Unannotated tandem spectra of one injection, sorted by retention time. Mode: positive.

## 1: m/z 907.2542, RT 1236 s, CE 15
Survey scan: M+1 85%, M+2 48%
High [>30%]	147.0650	207.0319	221.0855	266.9998	281.0522	341.0172	342.0110	342.0172	355.0679	356.0684	429.0880	431.0840	907.2545
Mid [10-30%]	208.0295	326.9634	341.0239	343.0197	346.8300	357.0632	400.9827	430.0888	430.0976

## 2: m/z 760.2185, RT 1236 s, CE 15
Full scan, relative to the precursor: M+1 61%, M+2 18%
High [>30%]	281.0514	282.0510	283.0486
Mid [10-30%]	73.0458	147.0668	207.0344	221.0788	221.0845	222.0846	223.0809	266.9984	341.0173	342.0162	355.0682	416.0347	417.0354	760.2227
Low [<10%]	207.0303	269.0009	356.0694	503.1057	504.1049

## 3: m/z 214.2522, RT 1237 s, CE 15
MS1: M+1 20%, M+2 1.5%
High [>30%]	106.0782	128.0636	214.2531
Mid [10-30%]	93.0710	121.0418
Low [<10%]	200.0913

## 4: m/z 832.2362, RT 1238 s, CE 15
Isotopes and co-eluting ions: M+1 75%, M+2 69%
High [>30%]	221.0844	281.0492	282.0510	341.0164	355.0688	356.0688	832.2363
Mid [10-30%]	147.0654	207.0331	266.9973	267.0035	326.9655	357.0661	400.9830	415.0370
Low [<10%]	73.0497	222.0812	267.9974	283.0457	295.0999	357.0744	429.0796

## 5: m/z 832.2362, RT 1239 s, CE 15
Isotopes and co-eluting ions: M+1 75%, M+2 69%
High [>30%]	221.0841	266.9981	281.0510	282.0502	355.0685	357.0662	832.2423
Mid [10-30%]	147.0638	283.0525	341.0171	356.0637	356.0711	400.9844	415.0380
Low [<10%]	73.0471	207.0301	222.0855	225.0428	267.9965	326.9602	326.9691	505.1052

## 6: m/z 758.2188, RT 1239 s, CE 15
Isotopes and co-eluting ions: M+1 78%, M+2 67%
High [>30%]	281.0505	341.0171	758.2180
Mid [10-30%]	147.0654	207.0328	221.0846	282.0536	326.9655	342.0170	355.0683	429.0850
Low [<10%]	73.0467	266.9994	283.0503	343.0149	356.0736	415.0300	415.0396	416.0322	416.0438	503.1113	504.1106

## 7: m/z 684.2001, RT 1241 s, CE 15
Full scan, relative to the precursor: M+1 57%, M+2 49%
High [>30%]	221.0835	266.9980	341.0176	342.0181	355.0679	429.0896
Mid [10-30%]	73.0473	147.0643	207.0308	281.0532	343.0150	356.0680	400.9848	430.0827	431.0895	684.2044
Low [<10%]	148.0692	208.0309	208.0378	324.9872	430.0934	432.0849

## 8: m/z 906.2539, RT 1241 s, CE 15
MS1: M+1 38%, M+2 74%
High [>30%]	207.0325	221.0845	266.9973	281.0517	341.0157	355.0709	429.0870	906.2586
Mid [10-30%]	73.0468	147.0659	268.9968	282.0527	342.0128	343.0153	356.0627	356.0730	357.0685	400.9811	415.0304	430.0837	430.0938	431.0852

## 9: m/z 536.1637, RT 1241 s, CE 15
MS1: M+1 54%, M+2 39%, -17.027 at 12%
High [>30%]	281.0490	282.0509
Mid [10-30%]	147.0657	149.0459	208.0285	265.0156	266.0251	283.0519	325.9867	326.9620	326.9686	327.9627	351.1375	416.0381	504.1058
Low [<10%]	207.0316	249.9848	268.0230	328.9585	333.7520	415.0246	416.0287

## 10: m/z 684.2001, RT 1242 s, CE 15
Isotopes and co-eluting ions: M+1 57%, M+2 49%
High [>30%]	221.0842	341.0163	429.0876
Mid [10-30%]	73.0471	147.0656	207.0324	266.9990	281.0502	342.0176	343.0148	355.0669	355.0748	400.9838	430.0857	431.0804	684.1989
Low [<10%]	208.0349	282.0514	324.9779	325.9876	430.0931	445.1191

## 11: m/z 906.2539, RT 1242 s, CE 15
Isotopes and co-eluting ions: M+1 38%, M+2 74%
High [>30%]	221.0846	281.0486	341.0187	355.0692	429.0878	430.0868	906.2548
Mid [10-30%]	73.0472	147.0638	207.0317	266.9960	267.0041	281.0541	326.9651	342.0177	343.0145	356.0719	357.0682	400.9821	415.0351	431.0823
Low [<10%]	416.0354

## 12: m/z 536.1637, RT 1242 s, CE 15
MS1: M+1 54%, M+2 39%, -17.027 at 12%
High [>30%]	147.0647	281.0507
Mid [10-30%]	73.0481	149.0649	191.0024	207.0359	265.0237	282.0443	282.0534	283.0512	326.9666	415.0357	417.0381	526.0639
Low [<10%]	207.0287	221.0841	248.9871	266.0184	282.0607	326.9580	341.9510	520.1453

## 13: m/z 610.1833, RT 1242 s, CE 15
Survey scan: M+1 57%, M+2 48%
High [>30%]	221.0849	266.9983	281.0515	355.0687	356.0703	400.9847
Mid [10-30%]	73.0478	147.0652	222.0858	265.0179	357.0680	610.1844
Low [<10%]	149.0429	207.0367	250.9680	267.9982	268.9971	283.2619	326.9657	357.0587	401.9799	556.5283

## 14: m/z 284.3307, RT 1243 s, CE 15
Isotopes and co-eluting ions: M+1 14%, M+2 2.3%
High [>30%]	284.3286
Mid [10-30%]	170.1368
Low [<10%]	116.9320	135.0155	139.1244	165.1365	166.9299	191.9704	226.9873	234.0005	242.0422	242.1286	246.0131	250.9639	250.9880	270.0759

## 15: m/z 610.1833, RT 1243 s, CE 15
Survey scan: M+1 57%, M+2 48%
High [>30%]	221.0854	266.9981	281.0506	355.0681	356.0677
Mid [10-30%]	147.0677	267.9981	357.0680	400.9839	610.1843
Low [<10%]	73.0479	112.8948	147.0626	223.0829	268.9959	282.0501	283.0452	326.9679	357.0591	358.0679	415.0378	550.8915

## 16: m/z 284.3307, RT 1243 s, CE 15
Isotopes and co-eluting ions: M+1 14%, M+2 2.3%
High [>30%]	284.3280
Low [<10%]	161.0917	177.1479	184.8332	184.9624	186.9753	200.9716	207.0357	213.8488	223.0910	225.1064	244.1134	249.1907	265.1076	269.1440	270.9724

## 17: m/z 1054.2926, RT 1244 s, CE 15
High [>30%]	221.0845	281.0512	355.0691	356.0732	1054.3026
Mid [10-30%]	207.0329	282.0518	341.0161	342.0165	343.0122	356.0625	429.0846	429.0948	430.0891	503.1041	1054.2815
Low [<10%]	147.0656	266.9979	269.0939	341.0246	370.2285	415.0379

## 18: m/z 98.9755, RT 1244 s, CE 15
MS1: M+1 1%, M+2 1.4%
High [>30%]	54.7787	61.8902	66.2234	67.4383	75.7528

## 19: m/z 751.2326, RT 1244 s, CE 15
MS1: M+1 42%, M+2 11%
High [>30%]	237.2484	333.1490	339.3275	433.5263	454.3567	495.4330	518.8998	520.3297	522.2021	692.4059	702.9564
Mid [10-30%]	212.7940	228.2290	273.0769	437.4487	454.8271	456.9215	528.5802	585.7518	591.2001	680.6381	751.2394

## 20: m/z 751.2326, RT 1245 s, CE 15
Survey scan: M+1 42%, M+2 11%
High [>30%]	112.8960	114.8907	234.7466	277.1872	283.1757	283.2633	313.2552	327.0550	356.2743	372.6613	424.8105	453.9107	472.4190	495.4420	519.7368	543.4547	574.3134	649.8606	720.3231	751.2401
Mid [10-30%]	540.0082	576.5208

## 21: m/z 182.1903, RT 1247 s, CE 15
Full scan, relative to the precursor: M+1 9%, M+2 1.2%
High [>30%]	64.0713	65.9116	67.0487	74.0558	79.0371	85.0725	87.9264	90.0771	98.9737	99.8520	100.9470	118.0847	119.9204	129.9593	130.9140	130.9269	131.0833	138.8249	141.8687	151.1221	153.0209	165.1264

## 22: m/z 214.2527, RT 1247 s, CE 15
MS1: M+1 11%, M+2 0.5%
High [>30%]	88.0165	94.9015	118.9467	131.9288	132.9323	133.9853	152.0692	157.0690	198.1269	214.2489
Mid [10-30%]	90.9053	91.0535	133.9270	135.9811	141.0678	196.0772

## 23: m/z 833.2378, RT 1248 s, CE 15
High [>30%]	221.0843	266.9971	281.0512	282.0478	341.0170	355.0669	356.0686	833.2374
Mid [10-30%]	73.0474	147.0649	207.0326	222.0822	268.0014	283.0519	357.0662	503.1086
Low [<10%]	343.0145	357.0593	416.0414	429.0947	430.0905	563.4990

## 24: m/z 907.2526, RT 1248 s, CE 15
High [>30%]	147.0661	221.0836	281.0509	341.0170	342.0180	355.0682	356.0716	357.0668	429.0898	430.0889	431.0881	907.2585
Mid [10-30%]	73.0466	207.0352	208.0336	222.0842	266.9965	282.0508	343.0159	356.0801	400.9845	516.5874

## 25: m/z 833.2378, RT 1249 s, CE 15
High [>30%]	281.0494	355.0674	356.0710	357.0661	833.2406
Mid [10-30%]	73.0473	147.0659	207.0329	221.0849	266.9988	282.0523	341.0176	343.0170	415.0327
Low [<10%]	221.0786	267.9952	283.0519	342.0172	358.0661	415.0417	431.0898	617.7404

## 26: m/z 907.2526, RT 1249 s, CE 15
High [>30%]	207.0313	221.0846	281.0482	341.0159	355.0710	429.0854	429.0938	907.2441
Mid [10-30%]	73.0483	147.0651	267.9998	282.0518	342.0161	343.0100	355.0634	356.0654	356.0747	357.0737	358.0655	430.0874	431.0883	907.2657

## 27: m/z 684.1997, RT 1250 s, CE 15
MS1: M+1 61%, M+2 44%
High [>30%]	207.0320	221.0836	341.0161	342.0173	429.0877	684.1997
Mid [10-30%]	73.0459	147.0655	267.0001	281.0512	324.9862	343.0156	355.0691	356.0723	430.0872	431.0856
Low [<10%]	209.0337	222.0825	223.0615	283.0485	355.0558	400.9878

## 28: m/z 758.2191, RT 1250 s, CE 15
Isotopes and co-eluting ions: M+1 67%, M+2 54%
High [>30%]	281.0503	341.0172
Mid [10-30%]	147.0674	207.0312	221.0821	221.0890	266.9979	282.0489	283.0477	326.9633	342.0179	355.0691	415.0334	429.0862	503.1053	758.2224
Low [<10%]	222.0853	341.0090	356.0691	416.0355	504.1042	505.1023

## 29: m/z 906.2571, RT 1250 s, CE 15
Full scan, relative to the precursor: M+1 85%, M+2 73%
High [>30%]	207.0312	221.0849	281.0485	341.0168	355.0694	429.0875	906.2548
Mid [10-30%]	147.0658	222.0853	266.9941	282.0521	342.0112	342.0209	343.0165	356.0695	415.0351	430.0875	431.0851
Low [<10%]	326.9684	357.0638	357.0735	431.0943

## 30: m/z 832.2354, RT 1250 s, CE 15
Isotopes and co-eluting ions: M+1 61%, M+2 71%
High [>30%]	281.0499	355.0696
Mid [10-30%]	147.0663	207.0329	221.0844	266.9962	282.0480	341.0171	356.0694	357.0709	832.2379
Low [<10%]	73.0480	149.0451	221.0902	267.0039	283.0495	357.0623	400.9836	415.0394	416.0365	416.1943	819.9182

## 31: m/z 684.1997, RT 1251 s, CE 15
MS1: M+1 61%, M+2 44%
High [>30%]	341.0163	342.0175	355.0661	429.0871
Mid [10-30%]	73.0468	147.0655	207.0322	221.0834	266.9983	281.0521	282.0480	356.0685	684.1993
Low [<10%]	147.0612	222.0841	343.0074	358.0706	400.9831	400.9904	430.0797	430.0916	431.0831

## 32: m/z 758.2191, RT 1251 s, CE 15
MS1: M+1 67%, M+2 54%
High [>30%]	221.0854	281.0499	341.0184
Mid [10-30%]	147.0650	207.0304	282.0509	283.0481	355.0703	415.0349	429.0882	430.0866	503.1078	504.1017	758.2164
Low [<10%]	73.0470	222.0836	266.9998	267.9981	326.9701	342.0247	416.0352	505.1067

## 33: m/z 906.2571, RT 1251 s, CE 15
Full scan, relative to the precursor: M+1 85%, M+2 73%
High [>30%]	221.0844	281.0492	341.0168	355.0694	429.0862	906.2562
Mid [10-30%]	73.0480	147.0648	207.0324	266.9991	342.0179	356.0706	400.9839	430.0891
Low [<10%]	282.0552	295.1039	326.9680	343.0132	357.0725	430.0801	431.0811	491.0596

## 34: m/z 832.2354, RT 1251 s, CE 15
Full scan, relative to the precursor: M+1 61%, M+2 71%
High [>30%]	221.0845	281.0520	355.0679
Mid [10-30%]	147.0663	207.0321	222.0838	266.9989	282.0485	356.0703	357.0665	429.0868
Low [<10%]	73.0473	222.0891	237.0199	268.0000	283.0468	294.2574	326.9639	341.0094	341.0173	400.9835	416.0387

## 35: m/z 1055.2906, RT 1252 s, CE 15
High [>30%]	221.0868	281.0518	341.0154	355.0706	356.0686	1055.2980
Mid [10-30%]	73.0470	147.0656	207.0302	221.0823	222.0834	283.0489	326.9636	342.0184	415.0375	429.0853	431.0875	503.1064
Low [<10%]	266.9962	357.0648	596.2510	665.4252

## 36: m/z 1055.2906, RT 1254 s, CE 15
High [>30%]	207.0331	221.0838	281.0494	341.0186	355.0706	357.0692	429.0892
Mid [10-30%]	266.9987	282.0487	282.0555	283.0525	343.0149	356.0668	358.0637	415.0399	417.0325	430.0873	503.1066	504.1081	1055.2806	1055.3044
Low [<10%]	359.0614

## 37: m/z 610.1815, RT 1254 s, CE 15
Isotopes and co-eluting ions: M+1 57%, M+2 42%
High [>30%]	221.0840	266.9990	281.0531	355.0682	355.0746	356.0679
Mid [10-30%]	73.0469	147.0632	268.0004	269.0012	281.6991	282.0487	357.0712	400.9851	401.9810
Low [<10%]	147.0682	148.0719	149.0439	222.0846	223.0854	248.9861	489.0567

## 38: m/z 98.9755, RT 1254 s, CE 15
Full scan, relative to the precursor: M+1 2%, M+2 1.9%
High [>30%]	56.1863	70.1621	93.6157	95.8770

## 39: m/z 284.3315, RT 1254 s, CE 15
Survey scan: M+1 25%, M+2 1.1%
High [>30%]	284.3317
Low [<10%]	92.0487	114.9521	135.0803	164.9418	172.8627	179.9635	186.9764	187.0780	197.1376	200.1415	204.9809	225.0012	225.0951	228.1233	234.1039	242.9510	250.9681

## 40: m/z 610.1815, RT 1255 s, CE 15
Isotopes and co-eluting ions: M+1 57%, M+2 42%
High [>30%]	221.0839	266.9963	281.0509	355.0684	356.0686
Mid [10-30%]	73.0471	147.0659	268.0001	268.9942	357.0655	415.0401	610.1833
Low [<10%]	207.0318	223.0822	265.0209	282.0486	326.9680	339.8410	357.0592	358.0620	400.9849	401.9891

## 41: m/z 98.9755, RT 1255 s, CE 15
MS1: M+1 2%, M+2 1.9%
High [>30%]	88.9651

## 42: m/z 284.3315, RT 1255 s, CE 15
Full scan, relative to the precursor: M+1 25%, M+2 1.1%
High [>30%]	284.3298
Mid [10-30%]	116.9289	218.2489
Low [<10%]	92.0510	121.0659	140.0237	141.1657	151.0898	186.9735	193.1917	202.0876	204.9781	205.9835	211.1186	223.9399	230.9247	242.1341	243.1669	250.9673	253.1011	270.2431

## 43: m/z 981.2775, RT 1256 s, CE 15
High [>30%]	221.0834	281.0506	282.0519	341.0193	355.0685	429.0872	981.2819
Mid [10-30%]	147.0653	207.0300	222.0820	266.9983	342.0256	343.0127	356.0743	357.0644	415.0352	430.0877	431.0847	503.1049	503.1140
Low [<10%]	295.1063	504.1015

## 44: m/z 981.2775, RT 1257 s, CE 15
High [>30%]	221.0833	281.0513	341.0186	355.0703	429.0891	981.2794
Mid [10-30%]	147.0660	207.0315	223.0818	267.0001	282.0515	326.9668	341.0086	341.0244	342.0143	343.0124	357.0684	359.0277	415.0315	430.0879	503.1105	504.1020

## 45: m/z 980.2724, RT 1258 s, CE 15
High [>30%]	221.0840	281.0513	341.0175	355.0674	429.0858
Mid [10-30%]	207.0320	222.0853	282.0498	326.9638	342.0212	343.0135	356.0691	357.0746	415.0320	430.0896	503.1035	980.2599	980.2827
Low [<10%]	264.3263	283.0530	431.0826	504.1096

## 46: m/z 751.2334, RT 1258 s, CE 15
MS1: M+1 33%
High [>30%]	82.1072	102.0096	112.8991	133.8714	194.9758	226.8569	300.7233	342.8069	420.0223	430.9950	472.2101	506.7628	508.8287	515.1874	539.7398	553.9220	587.0297	591.8722	625.7731	676.8057	719.2016	725.5341

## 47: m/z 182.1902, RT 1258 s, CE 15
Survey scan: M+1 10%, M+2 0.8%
High [>30%]	61.8549	78.5586	82.9989	142.0377

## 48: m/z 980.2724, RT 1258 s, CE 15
High [>30%]	221.0844	281.0499	341.0118	355.0707	429.0873	503.1048	980.2761
Mid [10-30%]	149.0448	207.0322	222.0838	266.9990	282.0492	283.0464	341.0219	342.0195	356.0732	415.0386	430.0912	431.0892
Low [<10%]	343.0118	355.0603	504.1062

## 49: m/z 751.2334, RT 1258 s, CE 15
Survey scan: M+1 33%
High [>30%]	112.8965	120.0797	370.6745	372.6612	493.1873	508.1295	565.0023	597.1320	656.7935	687.1476	697.0536	749.3937
Mid [10-30%]	282.9787	496.0736	656.0925	661.4742

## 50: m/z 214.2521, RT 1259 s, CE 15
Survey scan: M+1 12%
High [>30%]	97.9935	179.0381	200.0728	214.2516
Mid [10-30%]	130.9328

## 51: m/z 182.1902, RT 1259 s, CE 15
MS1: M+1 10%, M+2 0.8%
High [>30%]	83.0008	98.9751	123.0898	140.0792	182.1900
Mid [10-30%]	77.0014

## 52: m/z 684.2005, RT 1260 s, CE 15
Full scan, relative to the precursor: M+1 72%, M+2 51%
High [>30%]	221.0879	266.9967	341.0172	342.0184	429.0893	430.0892
Mid [10-30%]	73.0473	147.0647	207.0304	207.0343	222.0844	281.0483	343.0154	355.0668	356.0705	431.0892	684.2027
Low [<10%]	209.0281	221.0790	355.0594	400.9849	401.9796

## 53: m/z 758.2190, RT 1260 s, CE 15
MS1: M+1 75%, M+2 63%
High [>30%]	281.0502	341.0152
Mid [10-30%]	147.0663	207.0321	221.0829	282.0497	283.0473	326.9634	342.0174	355.0712	415.0351	429.0883	505.1002	758.2168
Low [<10%]	73.0469	149.0442	207.0387	266.9986	343.0167	430.0876	503.1082	504.1050

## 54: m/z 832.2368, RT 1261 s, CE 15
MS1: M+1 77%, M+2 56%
High [>30%]	221.0842	281.0508	355.0680	356.0699	832.2385
Mid [10-30%]	147.0651	207.0300	222.0821	266.9989	282.0513	341.0121	341.0216	357.0700	429.0871
Low [<10%]	149.0658	207.0361	283.0467	326.9645	415.0359	429.0790	503.1091	504.1111

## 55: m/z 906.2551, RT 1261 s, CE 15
High [>30%]	207.0322	221.0843	281.0492	341.0170	355.0677	355.0751	429.0876	906.2645
Mid [10-30%]	147.0661	222.0818	342.0112	343.0146	356.0590	356.0679	357.0637	400.9870	430.0866	906.2462
Low [<10%]	282.0550	334.1277	416.0339	431.0914

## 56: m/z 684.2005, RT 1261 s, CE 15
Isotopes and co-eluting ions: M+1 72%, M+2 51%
High [>30%]	207.0309	221.0837	341.0169	342.0157	355.0673	429.0904
Mid [10-30%]	73.0472	147.0650	209.0304	266.9977	267.9992	281.0501	343.0146	400.9797	430.0923	684.2007
Low [<10%]	208.0288	222.0877	324.9846	356.0670	431.0857	475.0045

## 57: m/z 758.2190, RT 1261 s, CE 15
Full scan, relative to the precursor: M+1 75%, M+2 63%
High [>30%]	147.0661	221.0837	281.0500	282.0513	341.0171	758.2155
Mid [10-30%]	207.0323	283.0481	326.9651	327.9627	342.0167	343.0141	355.0710	415.0377	416.0378	429.0873	503.1049	504.1053
Low [<10%]	73.0468	222.0862	357.0659	430.0886

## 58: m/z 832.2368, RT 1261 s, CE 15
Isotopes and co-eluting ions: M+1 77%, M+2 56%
High [>30%]	221.0830	281.0500	355.0685	356.0721	357.0667	832.2399
Mid [10-30%]	147.0650	266.9978	282.0507	341.0179	342.0161	400.9807
Low [<10%]	73.0462	207.0289	223.0811	324.9879	326.9712	343.0188	356.0802	401.9875	415.0447	429.0875

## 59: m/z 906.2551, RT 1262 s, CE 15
High [>30%]	221.0821	281.0500	341.0171	342.0193	355.0693	429.0870	430.0880	906.2579
Mid [10-30%]	73.0465	147.0667	207.0323	221.0874	222.0843	266.9957	356.0687	357.0665	400.9801	415.0302	431.0872	432.0874
Low [<10%]	402.9778	802.5698

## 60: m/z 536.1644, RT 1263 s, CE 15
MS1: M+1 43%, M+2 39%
High [>30%]	147.0648	281.0505
Mid [10-30%]	250.0332	266.0182	282.0542	326.9677	327.9680
Low [<10%]	73.0473	207.0320	208.0298	221.0834	250.9845	265.0200	267.0148	283.0616	283.1412	310.7509	355.0745	416.0394	462.0963	469.9159	516.0459

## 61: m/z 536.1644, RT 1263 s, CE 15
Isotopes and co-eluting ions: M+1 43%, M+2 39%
High [>30%]	281.0509	326.9663
Mid [10-30%]	56.0353	147.0656	221.0825	266.0211	282.0468	282.0536	283.0455	341.0178	415.0329
Low [<10%]	121.0637	147.0708	148.0672	207.0353	248.9891	282.0592	378.2661	386.7294	417.0313	501.7391	503.0988

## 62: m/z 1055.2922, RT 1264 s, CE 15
High [>30%]	221.0840	281.0502	341.0138	355.0677	356.0718	357.0709	429.0876	503.1052	1055.2834	1055.3054
Mid [10-30%]	207.0338	266.9998	282.0483	326.9656	352.1329	355.0770	357.0622	415.0398	430.0922	503.1149	982.2601	993.9565

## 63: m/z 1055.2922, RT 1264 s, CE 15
High [>30%]	221.0841	281.0504	355.0695	356.0689
Mid [10-30%]	147.0652	207.0304	208.0315	282.0471	341.0191	357.0684	429.0874	503.1043	1055.2769	1055.3022
Low [<10%]	73.0471	207.0362	283.0485	342.0178	358.0743	430.0880	460.9474	505.1086

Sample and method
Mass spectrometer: Waters SYNAPT G2-S
